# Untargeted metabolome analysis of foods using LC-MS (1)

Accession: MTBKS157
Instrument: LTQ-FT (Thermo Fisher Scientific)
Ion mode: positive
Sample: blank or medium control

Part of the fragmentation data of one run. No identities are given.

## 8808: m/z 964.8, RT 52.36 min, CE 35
847.8(999)
862.2(409)
935.4(851)

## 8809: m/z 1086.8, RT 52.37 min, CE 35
857.7(533)
1032.7(999)

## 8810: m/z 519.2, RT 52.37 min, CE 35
476.5(999)

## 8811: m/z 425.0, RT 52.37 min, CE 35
193.2(262)
255.1(200)
283.0(524)
320.4(769)
350.9(150)
379.6(138)
387.6(397)
393.2(170)
406.8(999)
407.5(350)

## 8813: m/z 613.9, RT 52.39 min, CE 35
539.9(708)
572.5(455)
595.7(999)

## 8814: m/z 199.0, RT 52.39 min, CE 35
86.1(190)
93.0(160)
109.0(112)
111.0(109)
121.0(151)
123.1(275)
124.9(341)
157.8(425)
181.0(999)
181.8(140)

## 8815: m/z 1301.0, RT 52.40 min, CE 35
689.0(999)
1133.5(650)
1191.7(168)

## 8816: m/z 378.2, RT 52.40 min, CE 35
144.9(380)
183.0(132)
235.2(145)
289.0(426)
314.4(102)
337.1(214)
340.0(103)
343.0(221)
361.0(999)
364.1(857)

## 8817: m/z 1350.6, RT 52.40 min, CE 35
759.0(999)
1011.4(642)
1273.8(398)

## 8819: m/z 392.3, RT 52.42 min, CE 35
149.0(999)
151.2(152)
166.9(222)
251.2(112)
256.8(181)
260.9(232)
269.3(153)
278.7(214)
371.0(126)
375.3(620)

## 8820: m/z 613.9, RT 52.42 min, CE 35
483.9(565)
489.3(197)
493.0(756)
519.0(217)
570.7(246)
595.1(999)

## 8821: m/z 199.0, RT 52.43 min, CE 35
80.8(306)
84.9(152)
106.9(345)
121.1(508)
127.0(280)
128.2(158)
141.9(193)
157.8(897)
163.2(458)
180.8(999)

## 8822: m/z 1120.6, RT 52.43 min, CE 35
615.3(803)
1102.0(999)

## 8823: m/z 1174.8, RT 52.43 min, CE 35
684.7(298)
1078.1(999)

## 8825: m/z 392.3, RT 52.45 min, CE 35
148.9(999)
166.5(242)
167.1(205)
168.1(182)
249.2(138)
261.2(183)
279.1(160)
280.0(220)
346.3(170)
374.3(234)

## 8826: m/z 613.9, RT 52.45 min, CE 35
340.1(339)
384.8(492)
560.0(999)

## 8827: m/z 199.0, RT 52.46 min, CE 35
70.8(260)
83.0(455)
97.1(334)
110.0(300)
135.3(252)
139.0(360)
157.9(999)
163.1(530)
170.8(306)
181.0(455)

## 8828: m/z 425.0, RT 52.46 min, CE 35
221.6(110)
235.5(284)
239.1(730)
295.2(255)
336.4(155)
338.0(228)
349.2(265)
388.9(98)
406.2(119)
407.2(999)

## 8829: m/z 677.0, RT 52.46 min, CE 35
287.4(639)
494.0(536)
660.3(901)
663.7(999)
666.7(411)

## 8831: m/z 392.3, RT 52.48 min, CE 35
148.9(422)
150.0(289)
167.1(529)
279.2(999)
280.0(197)
322.6(205)
342.1(297)
343.1(289)
357.0(175)
374.1(260)

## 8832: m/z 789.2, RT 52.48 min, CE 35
373.6(456)
491.7(144)
567.5(999)
748.0(308)
770.5(157)
771.5(262)

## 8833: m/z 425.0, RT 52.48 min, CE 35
106.6(295)
191.3(134)
196.8(135)
211.3(283)
406.0(999)
416.6(264)

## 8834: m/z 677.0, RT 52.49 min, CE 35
410.4(143)
448.9(317)
538.3(999)
631.1(211)

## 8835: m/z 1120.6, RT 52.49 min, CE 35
491.1(999)
832.5(380)

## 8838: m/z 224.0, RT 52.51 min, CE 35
182.9(999)
201.1(80)
207.1(321)

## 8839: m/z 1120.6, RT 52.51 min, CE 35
1096.5(999)

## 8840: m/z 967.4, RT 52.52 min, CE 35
840.6(820)
847.7(999)

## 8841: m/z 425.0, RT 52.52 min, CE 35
163.0(194)
192.9(452)
204.5(170)
310.0(221)
311.9(131)
381.5(150)
391.4(233)
406.3(500)
407.2(999)
424.8(198)

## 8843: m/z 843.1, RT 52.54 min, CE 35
712.3(116)
824.8(999)

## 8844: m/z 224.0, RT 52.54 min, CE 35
177.9(41)
182.9(999)
206.9(609)

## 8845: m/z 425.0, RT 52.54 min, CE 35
151.1(119)
407.3(999)

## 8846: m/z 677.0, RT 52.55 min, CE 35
428.3(999)
630.9(838)

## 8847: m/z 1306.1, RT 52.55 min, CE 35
426.2(85)
1260.0(999)

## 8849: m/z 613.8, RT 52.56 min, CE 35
223.5(297)
259.2(581)
387.7(561)
439.0(320)
495.4(172)
568.8(354)
591.3(214)
595.2(999)

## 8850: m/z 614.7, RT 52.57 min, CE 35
373.2(999)
423.9(217)
542.2(188)

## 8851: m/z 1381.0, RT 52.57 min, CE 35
982.5(999)

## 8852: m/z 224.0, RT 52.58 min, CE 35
52.9(50)
166.3(34)
180.2(22)
182.9(999)
206.1(76)
207.1(634)
208.1(81)
215.0(175)

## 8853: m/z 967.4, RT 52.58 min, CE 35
442.3(812)
571.3(157)
636.2(999)
948.4(833)

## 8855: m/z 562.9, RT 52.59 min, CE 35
266.8(325)
283.2(799)
441.1(131)
461.1(223)
518.4(131)
522.0(132)
527.1(215)
528.3(260)
544.0(999)
545.7(207)

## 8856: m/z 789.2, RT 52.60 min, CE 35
390.0(500)
445.6(426)
747.0(984)
771.8(999)

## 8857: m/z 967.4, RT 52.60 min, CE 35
738.8(187)
757.5(468)
760.4(999)

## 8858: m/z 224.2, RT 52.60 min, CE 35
132.7(27)
182.9(642)
200.7(128)
206.1(101)
207.1(999)

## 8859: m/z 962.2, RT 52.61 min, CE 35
917.4(772)
950.8(999)

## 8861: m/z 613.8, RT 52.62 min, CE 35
310.3(547)
359.1(336)
597.0(999)

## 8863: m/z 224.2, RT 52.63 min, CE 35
154.0(26)
182.9(999)
192.8(40)
200.9(105)
206.0(71)
207.1(831)

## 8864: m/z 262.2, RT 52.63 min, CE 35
205.9(529)
220.9(200)
225.7(261)
226.6(999)
231.1(176)
238.9(140)
244.6(254)

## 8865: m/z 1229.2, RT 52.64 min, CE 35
595.0(999)

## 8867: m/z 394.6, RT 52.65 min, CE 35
115.2(215)
137.1(175)
183.1(395)
236.6(335)
281.0(248)
293.1(999)
313.2(244)
335.3(554)
359.2(515)
377.4(372)

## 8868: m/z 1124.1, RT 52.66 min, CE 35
424.5(593)
450.5(260)
711.0(635)
779.9(999)
1124.3(413)

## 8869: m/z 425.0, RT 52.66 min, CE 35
315.6(281)
337.2(602)
346.8(632)
357.2(221)
367.1(160)
368.9(999)
384.5(246)
407.2(352)

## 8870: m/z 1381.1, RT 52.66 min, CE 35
423.1(593)
1370.4(999)

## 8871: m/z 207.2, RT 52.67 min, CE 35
89.0(22)
123.2(45)
133.0(469)
137.1(30)
144.9(359)
151.1(999)
162.8(22)

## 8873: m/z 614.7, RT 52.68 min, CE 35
324.9(835)
400.0(999)
615.0(767)

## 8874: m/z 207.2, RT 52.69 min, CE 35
63.0(67)
88.9(307)
133.0(554)
144.9(407)
146.8(28)
151.0(999)
163.3(47)
166.0(63)
189.3(215)
194.8(198)

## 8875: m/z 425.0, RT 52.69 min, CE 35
226.2(386)
289.9(138)
306.9(158)
347.3(999)
361.1(689)
388.7(300)

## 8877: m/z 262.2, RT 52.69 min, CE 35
98.9(69)
124.8(38)
142.8(38)
187.2(125)
199.4(53)
216.1(194)
221.0(34)
226.8(999)
239.1(85)
244.7(469)

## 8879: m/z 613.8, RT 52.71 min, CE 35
186.9(637)
337.4(515)
415.3(298)
435.3(785)
511.2(354)
547.4(999)
567.4(435)
602.4(450)

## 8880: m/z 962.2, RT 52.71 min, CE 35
878.6(999)

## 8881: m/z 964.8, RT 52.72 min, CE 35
584.1(244)
795.6(143)
803.9(237)
930.4(999)
957.9(310)

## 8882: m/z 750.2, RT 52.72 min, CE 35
732.6(999)

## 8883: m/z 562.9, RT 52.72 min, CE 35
359.6(999)
406.7(301)
423.4(427)
449.3(405)
563.1(164)

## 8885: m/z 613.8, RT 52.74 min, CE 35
567.7(787)
595.5(999)

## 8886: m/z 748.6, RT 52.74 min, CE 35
205.9(999)
705.9(330)

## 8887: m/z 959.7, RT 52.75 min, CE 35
650.9(339)
847.5(999)

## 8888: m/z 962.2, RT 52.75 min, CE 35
428.7(472)
898.4(999)
943.6(597)

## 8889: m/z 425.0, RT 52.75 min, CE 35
251.3(178)
272.9(133)
291.6(406)
349.3(429)
353.4(496)
356.4(221)
365.8(582)
368.2(82)
386.8(222)
407.2(999)

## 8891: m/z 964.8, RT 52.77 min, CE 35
488.8(360)
911.1(999)
928.9(89)

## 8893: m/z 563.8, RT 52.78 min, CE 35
253.1(498)
489.1(719)
518.0(999)
532.6(719)

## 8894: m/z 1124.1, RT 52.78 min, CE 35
537.6(859)
554.5(606)
1109.3(999)

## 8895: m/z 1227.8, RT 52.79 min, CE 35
478.7(999)
556.1(421)
589.6(218)
1183.3(169)
1223.6(523)

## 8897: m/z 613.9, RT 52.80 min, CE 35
231.3(682)
502.2(270)
550.8(999)
564.6(332)

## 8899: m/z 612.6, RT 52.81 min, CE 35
594.5(305)
595.4(999)

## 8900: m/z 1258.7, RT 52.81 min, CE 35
502.1(840)
990.8(999)
1182.2(619)

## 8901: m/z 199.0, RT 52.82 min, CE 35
83.1(348)
93.1(219)
97.0(448)
111.0(427)
117.0(299)
122.1(355)
128.0(418)
156.3(263)
157.8(821)
181.1(999)

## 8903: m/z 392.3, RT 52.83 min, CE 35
149.1(197)
150.0(999)
235.0(168)
255.2(168)
260.5(386)
261.5(548)
279.2(628)
307.5(140)
343.3(138)
383.8(460)

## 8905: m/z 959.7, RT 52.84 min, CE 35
614.6(212)
919.2(999)

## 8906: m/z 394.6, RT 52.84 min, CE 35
206.5(999)
223.2(193)
252.6(276)
306.2(177)
309.5(236)
337.1(550)
352.1(266)

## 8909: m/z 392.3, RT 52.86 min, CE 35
149.2(284)
166.8(305)
189.3(160)
260.7(999)
261.4(327)
280.0(188)
334.0(395)
374.9(283)

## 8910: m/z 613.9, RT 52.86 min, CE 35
208.1(999)

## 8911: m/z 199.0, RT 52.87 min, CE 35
73.9(201)
82.9(262)
96.9(198)
99.9(234)
107.1(151)
121.0(213)
122.9(646)
156.1(131)
158.0(984)
181.1(999)

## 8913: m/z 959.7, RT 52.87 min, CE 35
266.7(780)
683.5(999)
913.1(400)

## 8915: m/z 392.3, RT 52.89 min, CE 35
149.1(939)
150.1(286)
153.1(167)
168.2(185)
261.3(999)
279.0(409)
287.4(219)
339.3(191)
356.9(125)
375.2(244)

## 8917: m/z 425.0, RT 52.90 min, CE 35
237.3(280)
269.3(385)
338.4(177)
379.0(218)
384.1(138)
397.0(221)
401.0(193)
405.3(147)
406.2(899)
407.2(999)

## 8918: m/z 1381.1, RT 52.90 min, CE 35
824.8(759)
1242.0(999)

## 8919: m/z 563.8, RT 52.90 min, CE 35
152.2(765)
396.0(122)
508.0(313)
528.2(173)
531.2(999)

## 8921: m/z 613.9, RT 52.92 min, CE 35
387.1(999)

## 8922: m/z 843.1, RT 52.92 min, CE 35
721.0(529)
818.5(999)

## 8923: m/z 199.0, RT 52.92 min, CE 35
77.0(336)
79.2(211)
83.0(232)
92.8(235)
96.8(204)
107.2(567)
108.2(215)
140.7(307)
157.8(999)
180.9(607)

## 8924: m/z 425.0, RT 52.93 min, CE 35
220.1(169)
271.4(132)
274.8(264)
337.9(214)
361.1(330)
388.9(146)
406.4(213)
407.2(999)

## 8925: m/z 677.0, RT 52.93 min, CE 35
297.2(404)
558.7(265)
631.6(999)

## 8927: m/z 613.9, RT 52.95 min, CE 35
298.1(353)
556.1(999)
595.2(883)
596.4(237)

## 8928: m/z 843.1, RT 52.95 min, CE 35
280.9(382)
350.8(832)
450.1(409)
508.9(999)
642.5(356)
825.7(571)

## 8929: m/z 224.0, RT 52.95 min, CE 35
101.2(33)
167.6(36)
180.0(60)
183.0(620)
188.3(30)
201.1(49)
207.1(999)
220.6(22)

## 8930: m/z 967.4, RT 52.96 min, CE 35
401.9(659)
865.6(854)
952.2(999)

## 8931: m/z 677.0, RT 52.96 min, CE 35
630.5(870)
639.0(999)

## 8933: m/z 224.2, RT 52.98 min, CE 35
146.0(22)
163.3(26)
180.1(22)
182.9(661)
200.7(83)
207.2(999)
208.3(28)
210.1(38)

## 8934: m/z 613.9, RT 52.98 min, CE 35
296.8(806)
347.1(867)
378.9(295)
523.6(999)
537.6(406)
572.0(470)
594.7(691)

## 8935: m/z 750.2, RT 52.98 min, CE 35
302.0(482)
556.4(999)
709.2(403)
731.9(555)

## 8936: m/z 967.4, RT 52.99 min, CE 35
931.3(999)

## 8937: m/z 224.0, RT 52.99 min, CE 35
183.0(802)
200.9(300)
202.9(53)
207.0(999)

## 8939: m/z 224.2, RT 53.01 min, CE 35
182.9(831)
192.9(31)
200.7(33)
206.0(29)
207.1(999)

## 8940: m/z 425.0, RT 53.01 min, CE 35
199.0(244)
213.0(237)
251.2(116)
285.1(380)
293.1(171)
379.4(723)
393.5(283)
406.6(223)
407.5(740)
412.7(999)

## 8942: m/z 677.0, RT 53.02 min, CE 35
605.0(141)
623.9(381)
655.0(999)
656.9(132)
659.3(400)

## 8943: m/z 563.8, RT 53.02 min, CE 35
412.2(210)
456.0(999)
547.3(580)

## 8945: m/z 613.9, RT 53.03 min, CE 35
410.4(273)
453.1(286)
565.6(473)
576.2(256)
591.6(999)

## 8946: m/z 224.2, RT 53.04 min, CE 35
182.9(828)
196.2(28)
200.7(167)
206.5(126)
207.1(999)

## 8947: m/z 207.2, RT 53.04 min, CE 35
88.9(86)
101.2(24)
123.3(83)
133.1(266)
135.2(44)
145.1(582)
151.1(999)
160.8(28)
176.6(30)
189.0(40)

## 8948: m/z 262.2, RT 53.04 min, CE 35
100.7(72)
154.5(103)
169.1(247)
171.1(147)
185.0(65)
187.9(72)
220.7(269)
226.7(999)
244.2(766)
245.1(143)

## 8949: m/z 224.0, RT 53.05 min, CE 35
146.9(49)
178.0(75)
180.2(25)
182.9(999)
196.2(28)
200.7(136)
206.2(131)
207.2(708)
207.9(28)

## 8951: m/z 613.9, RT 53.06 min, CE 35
343.5(389)
358.4(687)
463.5(999)
467.0(689)
481.3(609)
549.2(461)
604.9(682)

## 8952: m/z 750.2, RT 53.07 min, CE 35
297.6(387)
597.8(618)
641.9(999)
663.3(283)
718.6(337)

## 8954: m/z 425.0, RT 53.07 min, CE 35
139.1(162)
152.0(152)
183.1(369)
211.1(179)
233.1(283)
266.4(163)
295.5(184)
381.1(301)
384.1(999)
406.4(521)

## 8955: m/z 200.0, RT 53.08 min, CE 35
70.9(62)
108.0(94)
114.2(238)
142.2(62)
158.9(999)
176.9(154)
181.7(41)
184.4(99)
194.6(121)

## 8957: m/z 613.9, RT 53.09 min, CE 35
471.1(302)
593.7(120)
595.0(999)

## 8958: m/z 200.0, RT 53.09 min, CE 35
121.2(205)
135.0(189)
139.0(158)
143.0(106)
153.9(228)
158.9(999)

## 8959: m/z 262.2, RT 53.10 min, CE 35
113.2(80)
207.0(71)
219.9(101)
221.1(173)
225.8(137)
226.6(999)
230.9(146)
232.2(131)
243.5(168)
244.7(599)

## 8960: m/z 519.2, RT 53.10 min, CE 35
216.3(878)
333.6(210)
460.6(210)
477.9(999)
501.7(321)
519.4(210)

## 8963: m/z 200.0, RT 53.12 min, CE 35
75.6(26)
84.0(37)
112.5(59)
143.1(24)
158.9(999)
163.9(25)
177.8(38)
